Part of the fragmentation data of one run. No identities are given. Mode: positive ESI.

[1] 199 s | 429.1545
55.018 / 14
103.054 / 55
105.070 / 94
106.042 / 63
107.049 / 16
114.091 / 60
115.055 / 16
121.065 / 62
131.049 / 161
132.057 / 55
133.065 / 203
147.044 / 15
149.060 / 573
150.063 / 19
159.045 / 15
160.052 / 53
161.059 / 362
162.065 / 14
163.075 / 18
165.091 / 14
167.070 / 25
175.075 / 41
177.054 / 999
178.058 / 61
179.070 / 92
180.077 / 42
187.075 / 56
191.070 / 57
192.078 / 219
193.083 / 14
207.066 / 100
215.070 / 126
290.994 / 57
291.102 / 14
337.107 / 94
338.112 / 19

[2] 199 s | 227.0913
57.034 / 999
58.037 / 36
139.039 / 46
153.055 / 16
156.042 / 14
167.070 / 33
171.065 / 73
194.057 / 318
195.061 / 28
197.045 / 49
209.080 / 26
212.069 / 17
227.091 / 153

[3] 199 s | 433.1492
91.054 / 61
105.070 / 78
107.049 / 119
109.065 / 133
121.065 / 74
131.049 / 55
133.028 / 87
133.065 / 175
135.044 / 423
137.060 / 388
149.059 / 123
151.075 / 58
161.059 / 419
163.039 / 999
165.054 / 262
167.070 / 932
168.073 / 75
177.054 / 264
179.070 / 99
180.041 / 151
180.078 / 146
181.085 / 62
182.094 / 117
183.065 / 145
191.034 / 89
191.070 / 128
192.042 / 62
192.077 / 105
193.086 / 75
195.065 / 246
197.081 / 87
207.065 / 504
209.081 / 81
223.060 / 91
249.074 / 62
385.126 / 66

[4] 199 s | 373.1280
103.054 / 51
105.070 / 214
106.042 / 129
115.054 / 37
121.065 / 127
123.044 / 42
131.049 / 157
133.028 / 32
133.065 / 627
134.068 / 33
135.044 / 29
137.060 / 37
146.036 / 48
147.044 / 170
149.023 / 140
149.059 / 900
150.063 / 55
151.039 / 38
153.054 / 149
161.059 / 369
162.067 / 54
163.039 / 122
163.075 / 70
165.054 / 161
166.062 / 52
167.070 / 29
175.075 / 45
177.054 / 999
178.061 / 166
179.070 / 61
181.049 / 44
183.065 / 44
187.075 / 66
189.055 / 37
193.049 / 175
215.070 / 116

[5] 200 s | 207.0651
55.018 / 957
56.022 / 25
91.054 / 47
93.070 / 34
103.054 / 84
107.049 / 40
109.028 / 27
115.964 / 30
117.033 / 63
119.049 / 41
121.065 / 194
131.049 / 70
134.036 / 44
135.044 / 30
145.028 / 246
147.044 / 50
149.059 / 999
150.063 / 78
151.039 / 41
159.044 / 25
161.059 / 19
163.039 / 70
164.047 / 21
175.039 / 18
176.083 / 35
177.054 / 909
178.058 / 77
179.035 / 21
179.070 / 118
184.968 / 25
189.054 / 437
190.058 / 42
191.070 / 19
192.041 / 81
193.049 / 76
207.065 / 414

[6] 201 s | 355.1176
103.054 / 72
105.070 / 184
106.042 / 108
115.054 / 30
121.065 / 102
131.049 / 152
133.065 / 594
134.068 / 32
137.060 / 27
146.036 / 109
147.044 / 160
149.060 / 562
150.063 / 31
153.055 / 70
159.080 / 44
161.060 / 241
162.067 / 64
163.038 / 28
163.075 / 50
165.054 / 266
166.062 / 55
167.070 / 40
175.075 / 52
177.054 / 999
178.062 / 303
179.070 / 56
187.075 / 106
189.054 / 43
193.049 / 266
215.070 / 123
235.075 / 31
249.090 / 35
263.069 / 46
277.085 / 70
305.081 / 65
323.091 / 99

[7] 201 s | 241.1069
57.034 / 999
58.037 / 36
64.036 / 89
84.960 / 14
85.029 / 16
103.054 / 36
105.070 / 28
107.049 / 67
120.057 / 15
131.049 / 79
135.080 / 158
145.065 / 38
153.055 / 45
159.044 / 102
163.075 / 471
164.079 / 46
167.070 / 108
170.057 / 131
173.059 / 54
177.054 / 23
180.077 / 29
181.085 / 44
185.081 / 53
191.070 / 226
192.077 / 56
193.049 / 444
194.053 / 30
195.101 / 43
197.044 / 76
208.073 / 961
209.076 / 83
211.060 / 33
223.096 / 237
224.100 / 28
226.083 / 109
241.107 / 110

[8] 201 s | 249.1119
64.087 / 54
128.062 / 52
129.070 / 190
131.085 / 309
133.065 / 49
141.070 / 64
143.086 / 75
144.057 / 56
145.065 / 65
153.070 / 42
157.065 / 128
159.080 / 661
160.084 / 68
161.096 / 220
169.076 / 56
170.072 / 78
171.080 / 163
173.059 / 61
174.067 / 38
175.075 / 56
187.075 / 497
188.080 / 67
189.091 / 277
198.067 / 45
199.075 / 94
203.070 / 53
204.078 / 296
205.084 / 58
216.078 / 106
218.093 / 58
219.101 / 49
221.082 / 38
221.116 / 66
231.101 / 209
234.089 / 38
249.112 / 999

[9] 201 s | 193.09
55.019 / 13
63.999 / 21
91.055 / 13
103.055 / 12
105.070 / 99
115.054 / 20
118.041 / 18
133.065 / 999
133.100 / 15
134.068 / 67
135.117 / 32
161.059 / 434
162.063 / 32
164.078 / 12
165.054 / 89
165.091 / 12
177.054 / 16
178.062 / 24
179.070 / 13

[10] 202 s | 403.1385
91.055 / 54
107.049 / 139
114.091 / 58
123.044 / 59
131.049 / 122
132.057 / 110
133.028 / 245
133.065 / 182
135.044 / 118
137.060 / 532
147.044 / 151
149.023 / 100
149.060 / 265
151.075 / 211
153.055 / 134
160.052 / 60
161.023 / 121
161.059 / 508
163.039 / 197
163.075 / 275
165.054 / 988
167.070 / 375
176.047 / 55
177.054 / 999
178.061 / 182
179.070 / 325
180.077 / 202
191.070 / 262
192.078 / 814
193.049 / 303
193.084 / 52
207.065 / 546
219.064 / 56
280.073 / 132
325.106 / 59
353.102 / 61

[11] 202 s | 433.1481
107.049 / 136
109.065 / 128
114.092 / 140
121.065 / 93
131.049 / 117
133.065 / 235
135.044 / 385
137.060 / 529
147.044 / 146
149.060 / 226
153.055 / 163
161.060 / 475
163.039 / 893
163.075 / 77
164.042 / 77
165.055 / 270
167.070 / 999
168.077 / 117
177.054 / 543
178.062 / 298
179.070 / 182
180.078 / 104
183.065 / 97
191.070 / 180
193.050 / 110
193.086 / 103
195.065 / 349
197.081 / 145
207.065 / 420
249.074 / 146
279.102 / 282
291.101 / 98
359.163 / 79
375.159 / 84
385.137 / 127
403.154 / 309

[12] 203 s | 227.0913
57.034 / 999
58.038 / 25
69.071 / 20
79.055 / 19
95.086 / 20
107.049 / 20
109.065 / 24
121.101 / 25
137.060 / 20
138.063 / 36
139.039 / 43
139.075 / 34
153.055 / 21
156.042 / 10
167.070 / 58
169.049 / 17
171.065 / 75
194.057 / 341
195.061 / 31
196.069 / 19
197.044 / 96
198.084 / 77
209.081 / 31
211.092 / 58
212.068 / 77
212.094 / 20
227.091 / 178

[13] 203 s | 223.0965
55.019 / 15
64.094 / 37
68.998 / 15
79.055 / 23
95.086 / 18
103.054 / 225
104.058 / 19
105.070 / 60
107.049 / 191
115.054 / 24
117.070 / 24
118.041 / 32
120.057 / 15
123.044 / 16
130.041 / 15
131.049 / 235
132.056 / 22
133.065 / 57
135.044 / 12
135.080 / 192
136.084 / 13
145.065 / 60
148.052 / 174
149.057 / 16
159.044 / 18
161.059 / 25
162.067 / 12
163.075 / 999
164.079 / 83
173.059 / 23
176.047 / 60
177.054 / 28
191.070 / 456
192.076 / 96
195.102 / 40
223.096 / 51

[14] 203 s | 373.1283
64.902 / 28
64.906 / 59
103.054 / 25
105.070 / 172
106.042 / 82
121.065 / 73
131.049 / 135
133.028 / 17
133.065 / 558
134.068 / 54
146.036 / 30
147.044 / 156
149.023 / 112
149.060 / 811
150.063 / 27
153.054 / 195
159.081 / 21
161.060 / 301
162.066 / 54
163.039 / 119
163.075 / 58
165.054 / 151
166.062 / 50
167.071 / 21
175.076 / 31
177.054 / 999
178.062 / 173
179.034 / 18
179.070 / 66
181.050 / 31
183.066 / 16
187.076 / 62
191.070 / 48
193.049 / 190
215.070 / 107
277.086 / 17

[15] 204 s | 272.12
57.034 / 13
133.065 / 11
137.060 / 19
161.060 / 18
165.091 / 12
177.054 / 13
178.062 / 19
189.054 / 11
193.086 / 68
194.089 / 17
205.049 / 12
206.057 / 13
207.065 / 13
210.088 / 12
211.094 / 10
221.081 / 38
222.086 / 20
223.060 / 701
224.063 / 172
225.065 / 13
227.055 / 28
238.083 / 999
239.087 / 303
240.089 / 31
241.070 / 23
253.107 / 19
256.094 / 25

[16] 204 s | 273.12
57.034 / 11
137.060 / 11
138.063 / 10
162.063 / 16
178.060 / 11
179.066 / 17
193.086 / 18
194.089 / 63
195.092 / 13
206.054 / 13
207.061 / 12
208.069 / 13
211.092 / 15
222.084 / 37
223.060 / 132
223.091 / 15
224.064 / 635
225.065 / 153
228.059 / 22
238.084 / 116
239.087 / 999
240.089 / 279
241.092 / 17
242.074 / 27
254.111 / 20
257.097 / 30

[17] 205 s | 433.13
133.028 / 87
137.060 / 82
147.044 / 136
148.048 / 83
163.039 / 127
165.055 / 125
167.070 / 72
177.055 / 181
178.062 / 161
179.066 / 134
219.066 / 72
223.060 / 263
226.047 / 73
237.076 / 84
238.084 / 598
239.089 / 82
241.071 / 999
245.027 / 134
250.019 / 211
253.107 / 71
254.033 / 208
255.086 / 80
259.025 / 790
260.026 / 72
261.042 / 77
267.038 / 275
268.030 / 874
270.110 / 86
271.117 / 87
274.048 / 124
275.044 / 92
276.043 / 354
277.037 / 97
283.054 / 463
284.053 / 72
328.024 / 66

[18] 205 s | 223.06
55.019 / 45
79.055 / 46
103.055 / 220
105.070 / 76
107.050 / 207
121.065 / 39
123.044 / 35
131.049 / 261
132.058 / 36
133.065 / 63
135.044 / 84
135.080 / 191
145.065 / 54
147.044 / 41
148.052 / 185
149.060 / 71
151.039 / 37
163.039 / 89
163.075 / 999
164.079 / 80
165.018 / 55
167.070 / 40
175.039 / 123
176.047 / 72
177.055 / 501
178.058 / 46
180.042 / 496
191.070 / 450
192.077 / 113
195.065 / 107
195.102 / 43
205.050 / 143
207.065 / 58
208.037 / 346
209.041 / 40
223.060 / 432

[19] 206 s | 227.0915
55.055 / 13
57.034 / 112
69.070 / 17
81.070 / 25
83.086 / 26
95.086 / 22
97.101 / 22
107.086 / 19
121.101 / 17
125.060 / 114
126.068 / 19
138.067 / 17
139.075 / 29
141.054 / 12
153.054 / 143
154.061 / 16
163.148 / 16
168.078 / 999
169.049 / 170
169.083 / 105
180.174 / 33
182.057 / 12
184.073 / 781
185.076 / 60
194.057 / 40
197.008 / 18
197.044 / 39
197.080 / 54
198.085 / 14
199.096 / 233
200.099 / 24
212.032 / 48
212.067 / 114
213.071 / 12
215.018 / 12
227.091 / 84

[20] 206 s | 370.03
133.028 / 163
147.043 / 209
165.054 / 172
177.054 / 342
178.062 / 277
182.973 / 290
209.080 / 181
212.984 / 271
224.984 / 616
237.075 / 211
239.000 / 234
240.979 / 197
241.015 / 184
252.979 / 155
253.015 / 764
254.995 / 915
256.001 / 158
270.989 / 999
271.995 / 202
280.974 / 207
282.990 / 166
283.026 / 769
295.997 / 392
297.004 / 543
298.984 / 347
299.020 / 166
311.020 / 471
312.027 / 210
312.999 / 438
314.007 / 183
325.971 / 233
326.978 / 189
327.016 / 297
329.031 / 157
339.988 / 160
340.995 / 412

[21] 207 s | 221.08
91.055 / 39
103.055 / 55
105.070 / 162
107.049 / 40
115.055 / 54
118.041 / 87
133.065 / 999
134.068 / 86
135.044 / 43
135.080 / 39
137.060 / 141
146.036 / 111
147.044 / 68
150.068 / 64
160.052 / 121
161.060 / 403
162.067 / 172
163.039 / 236
163.074 / 40
165.091 / 104
174.031 / 87
175.039 / 111
175.074 / 54
176.047 / 55
177.055 / 106
178.062 / 718
179.066 / 75
188.047 / 59
189.054 / 128
191.034 / 215
192.041 / 47
193.086 / 879
194.089 / 63
206.057 / 529
207.065 / 399
221.081 / 758

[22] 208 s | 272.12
57.034 / 13
137.060 / 21
161.060 / 20
165.091 / 14
178.062 / 20
183.065 / 12
189.054 / 10
193.086 / 67
194.090 / 18
205.050 / 11
206.057 / 12
210.088 / 13
211.094 / 10
221.080 / 37
222.086 / 18
223.060 / 701
224.063 / 165
225.065 / 15
227.055 / 26
238.083 / 999
239.087 / 303
240.089 / 31
241.071 / 27
253.106 / 19
256.094 / 22

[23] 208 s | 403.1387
95.049 / 91
103.054 / 71
107.049 / 59
119.049 / 50
123.044 / 127
131.049 / 78
133.028 / 95
133.065 / 110
135.044 / 41
136.052 / 72
137.060 / 44
147.044 / 76
148.052 / 65
149.023 / 272
151.039 / 71
151.075 / 249
153.054 / 169
161.060 / 219
163.039 / 143
163.075 / 434
164.047 / 58
165.054 / 130
176.047 / 84
177.055 / 184
178.062 / 115
179.035 / 48
179.070 / 343
181.049 / 58
183.065 / 130
190.062 / 51
191.070 / 255
192.042 / 79
192.077 / 87
193.049 / 100
207.065 / 999
208.069 / 96

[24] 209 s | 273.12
57.034 / 12
63.995 / 22
138.063 / 15
162.063 / 16
178.059 / 11
179.066 / 14
193.085 / 13
194.089 / 61
195.090 / 13
206.053 / 12
207.062 / 11
208.068 / 10
211.092 / 14
222.084 / 38
223.060 / 123
223.087 / 14
224.063 / 600
225.065 / 133
228.059 / 21
238.083 / 119
239.087 / 999
240.089 / 250
241.091 / 14
242.074 / 21
254.110 / 20
257.097 / 25

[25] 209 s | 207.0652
55.019 / 344
79.055 / 35
81.070 / 33
91.055 / 71
93.070 / 44
95.049 / 27
95.086 / 32
103.054 / 34
105.070 / 34
115.964 / 84
119.049 / 101
121.065 / 53
133.065 / 120
133.974 / 40
136.052 / 44
145.028 / 30
146.036 / 98
147.044 / 105
149.060 / 217
151.075 / 54
161.023 / 105
161.059 / 188
163.038 / 41
164.047 / 189
165.053 / 31
175.039 / 31
176.083 / 95
177.054 / 196
179.034 / 70
179.070 / 220
184.969 / 111
189.054 / 86
191.070 / 61
192.041 / 243
193.049 / 440
207.065 / 999

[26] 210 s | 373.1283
55.019 / 73
64.037 / 195
91.055 / 97
103.055 / 72
105.070 / 119
119.049 / 276
121.065 / 94
131.049 / 127
133.028 / 142
133.065 / 323
137.060 / 364
145.029 / 76
147.044 / 760
149.060 / 491
151.075 / 72
153.055 / 234
161.023 / 74
161.059 / 197
163.039 / 279
165.054 / 999
167.070 / 63
177.055 / 749
178.061 / 121
179.070 / 478
180.078 / 560
191.070 / 85
193.050 / 291
195.065 / 108
219.065 / 198
235.075 / 97
263.070 / 134
266.057 / 222
280.073 / 329
281.081 / 380
294.089 / 76
295.096 / 81

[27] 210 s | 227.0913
57.034 / 999
64.062 / 131
64.065 / 29
67.055 / 27
69.070 / 26
81.070 / 49
83.086 / 68
93.070 / 17
95.086 / 69
97.102 / 59
121.101 / 17
125.060 / 82
125.096 / 20
137.059 / 27
139.039 / 47
139.075 / 70
153.054 / 105
163.940 / 17
167.070 / 102
168.078 / 572
169.049 / 85
169.083 / 28
171.065 / 59
180.174 / 45
183.063 / 21
184.073 / 465
185.077 / 28
185.096 / 45
194.057 / 367
195.061 / 20
197.044 / 128
199.096 / 141
209.080 / 21
212.032 / 17
212.067 / 148
227.088 / 139

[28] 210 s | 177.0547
55.018 / 25
55.935 / 49
79.055 / 55
81.070 / 86
89.039 / 22
91.055 / 61
93.034 / 56
93.070 / 76
98.976 / 28
103.054 / 373
106.042 / 141
107.086 / 28
117.034 / 143
117.070 / 25
118.041 / 94
119.049 / 48
121.065 / 228
121.101 / 62
125.003 / 24
128.950 / 138
131.049 / 221
131.085 / 44
133.101 / 23
134.036 / 61
135.044 / 51
135.946 / 61
145.028 / 107
146.036 / 376
146.961 / 58
147.041 / 70
149.023 / 27
149.059 / 679
159.117 / 25
162.031 / 100
163.039 / 92
177.054 / 999

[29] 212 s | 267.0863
63.968 / 23
160.051 / 20
175.039 / 35
176.046 / 12
177.054 / 18
188.047 / 94
189.053 / 17
191.034 / 59
193.049 / 21
203.034 / 17
204.040 / 10
205.049 / 49
206.057 / 151
206.081 / 32
207.029 / 13
207.062 / 24
216.041 / 65
219.028 / 286
220.032 / 28
221.044 / 116
222.015 / 28
222.049 / 14
223.060 / 155
224.063 / 21
233.044 / 22
234.052 / 41
237.039 / 999
238.042 / 97
251.054 / 56
252.062 / 395
253.066 / 37
267.086 / 970

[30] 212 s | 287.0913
185.095 / 13
213.091 / 155
214.095 / 14
215.106 / 28
227.070 / 17
241.086 / 999
242.089 / 122
259.096 / 683
260.099 / 84
287.091 / 11

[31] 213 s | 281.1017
65.049 / 15
163.039 / 15
191.033 / 21
205.049 / 36
207.065 / 66
208.036 / 16
220.073 / 11
221.045 / 19
223.060 / 110
233.044 / 103
235.060 / 21
236.031 / 48
237.076 / 26
238.083 / 12
251.055 / 999
252.058 / 80
265.070 / 12
266.078 / 188
267.081 / 20
281.103 / 61

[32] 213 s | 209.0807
55.018 / 65
79.055 / 54
81.070 / 56
91.054 / 119
93.034 / 74
93.070 / 110
95.050 / 44
103.054 / 157
106.042 / 162
117.034 / 63
117.960 / 79
119.049 / 59
121.065 / 505
131.049 / 62
134.036 / 64
147.044 / 79
148.052 / 59
149.060 / 999
149.096 / 46
150.063 / 61
153.091 / 67
163.039 / 99
163.075 / 140
166.062 / 82
167.070 / 335
176.047 / 52
177.054 / 563
178.062 / 142
181.086 / 122
185.928 / 89
186.928 / 45
193.050 / 83
194.057 / 73
195.065 / 107
203.938 / 286
209.080 / 353

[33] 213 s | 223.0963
55.019 / 64
62.019 / 83
64.092 / 83
95.049 / 41
103.054 / 197
105.070 / 87
107.049 / 172
113.964 / 60
118.042 / 48
131.049 / 206
133.064 / 80
135.080 / 180
145.064 / 44
148.052 / 207
149.060 / 52
155.975 / 141
159.044 / 47
163.075 / 999
164.079 / 85
176.003 / 57
176.047 / 214
177.054 / 200
177.956 / 94
180.042 / 100
183.013 / 77
190.062 / 50
191.070 / 679
192.078 / 295
193.049 / 42
195.102 / 66
205.050 / 41
207.065 / 56
208.036 / 134
208.073 / 54
219.029 / 48
223.096 / 169

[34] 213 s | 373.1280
86.060 / 51
95.049 / 51
103.055 / 46
105.070 / 186
106.042 / 59
114.091 / 82
119.049 / 171
121.065 / 138
131.049 / 65
133.029 / 135
133.065 / 463
135.044 / 53
137.059 / 280
147.044 / 587
149.060 / 594
151.076 / 56
153.054 / 290
161.059 / 281
163.039 / 190
165.054 / 696
177.054 / 999
178.062 / 69
179.070 / 532
180.078 / 404
191.070 / 68
193.049 / 208
215.068 / 60
219.065 / 169
221.060 / 62
235.076 / 65
263.070 / 55
265.048 / 55
266.056 / 93
280.073 / 227
281.080 / 422
315.392 / 45

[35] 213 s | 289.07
55.055 / 17
67.055 / 12
79.055 / 12
81.070 / 18
93.070 / 14
95.086 / 14
107.086 / 15
117.054 / 10
119.085 / 36
121.065 / 14
123.079 / 10
131.085 / 13
135.080 / 48
137.059 / 15
147.080 / 11
151.075 / 11
159.080 / 36
161.096 / 19
163.075 / 13
165.127 / 15
177.090 / 12
195.092 / 42
213.091 / 36
214.094 / 173
215.098 / 15
216.109 / 21
241.085 / 128
242.089 / 999
243.091 / 180
243.175 / 14
259.096 / 48
260.100 / 643
261.102 / 133
271.169 / 17

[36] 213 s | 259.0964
119.086 / 12
145.101 / 12
195.080 / 10
207.875 / 12
213.091 / 176
214.093 / 19
215.107 / 29
225.886 / 14
241.086 / 999
242.089 / 124
259.096 / 587

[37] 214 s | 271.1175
57.034 / 16
67.055 / 117
81.070 / 16
83.086 / 12
109.101 / 167
133.064 / 11
137.059 / 14
155.106 / 19
161.059 / 14
165.091 / 14
178.062 / 19
189.054 / 13
193.086 / 62
207.064 / 10
210.088 / 10
221.080 / 35
222.087 / 13
223.060 / 562
224.063 / 40
227.054 / 22
238.083 / 999
239.087 / 90
241.071 / 35
253.107 / 20
256.094 / 22

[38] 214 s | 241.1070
57.034 / 327
84.960 / 26
107.049 / 26
135.081 / 50
157.101 / 17
163.075 / 147
167.070 / 48
169.050 / 33
170.057 / 54
171.117 / 16
173.059 / 21
173.132 / 18
180.076 / 22
181.086 / 46
184.073 / 999
185.077 / 88
185.096 / 20
185.132 / 17
191.070 / 77
192.078 / 63
193.049 / 162
195.080 / 25
195.101 / 30
197.044 / 19
199.096 / 147
199.148 / 18
207.065 / 17
208.073 / 317
208.883 / 34
209.076 / 29
211.060 / 69
213.091 / 203
223.096 / 122
226.083 / 157
236.878 / 15
241.107 / 63

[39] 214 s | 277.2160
55.018 / 186
55.055 / 278
57.070 / 98
67.055 / 658
69.070 / 329
71.086 / 319
79.055 / 478
81.070 / 707
83.086 / 298
91.055 / 250
93.070 / 999
95.049 / 98
95.086 / 546
97.065 / 187
99.081 / 241
105.070 / 252
107.086 / 622
109.065 / 108
109.101 / 330
111.081 / 366
119.086 / 287
121.101 / 439
123.117 / 105
133.101 / 326
135.117 / 524
145.101 / 131
147.117 / 279
149.132 / 284
151.111 / 182
161.132 / 206
163.111 / 193
163.148 / 112
165.127 / 199
171.117 / 104
259.205 / 108
277.216 / 547

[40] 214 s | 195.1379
55.055 / 124
57.034 / 188
67.055 / 502
69.070 / 178
71.050 / 92
79.055 / 311
81.034 / 178
81.070 / 999
83.050 / 134
83.086 / 160
85.029 / 115
91.055 / 339
93.070 / 693
95.049 / 90
95.086 / 396
97.065 / 173
103.055 / 106
105.070 / 283
107.049 / 202
107.086 / 368
111.081 / 82
117.070 / 174
121.065 / 127
121.101 / 159
131.085 / 182
133.101 / 501
135.080 / 846
135.117 / 797
149.132 / 299
154.062 / 111
159.117 / 265
163.075 / 165
167.070 / 642
177.127 / 249
180.078 / 130
195.138 / 304

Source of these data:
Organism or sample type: Euphorbiaceae
Instrument: Q-Exactive Plus
Preparation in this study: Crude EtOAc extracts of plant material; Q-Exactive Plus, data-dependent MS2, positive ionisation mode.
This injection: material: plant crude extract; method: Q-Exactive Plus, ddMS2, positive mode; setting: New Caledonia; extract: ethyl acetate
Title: New Caledonian Euphorbiaceae part1
Repository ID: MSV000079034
